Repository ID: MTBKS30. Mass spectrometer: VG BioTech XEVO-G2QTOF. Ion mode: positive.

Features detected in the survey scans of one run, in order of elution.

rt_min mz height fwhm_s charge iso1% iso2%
1.46 174.113 1.8e2 15 - - -
1.46 435.970 1.7e2 9 - - -
1.46 385.066 1.7e2 5 - - -
1.46 187.108 1.6e2 10 - - -
1.46 214.110 1.5e2 13 - - -
1.46 127.040 1.5e2 15 - - -
1.46 442.978 1.5e2 16 - - -
1.46 436.974 1.3e2 11 - - -
1.46 287.953 1.1e2 9 - - -
1.48 439.976 3.8e2 13 - - -
1.48 232.991 2.7e2 15 - - -
1.48 160.092 1.7e2 8 - - -
1.48 242.988 1.1e2 8 - - -
1.50 215.017 5.1e2 13 - - -
1.50 68.996 4.0e2 21 - - -
1.50 347.978 3.4e2 10 - - -
1.50 442.970 2.0e2 11 - - -
1.50 146.085 1.4e2 12 - - -
1.50 347.146 1.3e2 9 - - -
1.50 206.014 1.1e2 6 - - -
1.51 407.029 3.8e2 20 1 26 -
1.51 391.988 2.9e2 8 - - -
1.51 232.120 2.6e2 12 - - -
1.51 123.054 2.5e2 15 - - -
1.51 333.066 2.1e2 4 - - -
1.51 187.985 1.5e2 6 - - -
1.51 428.027 1.3e2 14 - - -
1.51 189.098 1.2e2 13 - - -
1.53 269.145 3.7e2 4 - - -
1.53 291.953 3.7e2 20 - - -
1.53 170.081 2.8e2 9 - - -
1.53 158.045 1.9e2 11 - - -
1.53 524.058 1.7e2 7 - - -
1.53 395.989 1.7e2 14 - - -
1.54 335.937 3.2e2 13 - - -
1.54 428.044 2.2e2 6 - - -
1.54 121.041 1.7e2 6 - - -
1.54 144.065 1.6e2 19 - - -
1.56 120.065 4.0e2 15 - - -
1.56 201.960 3.6e2 5 - - -
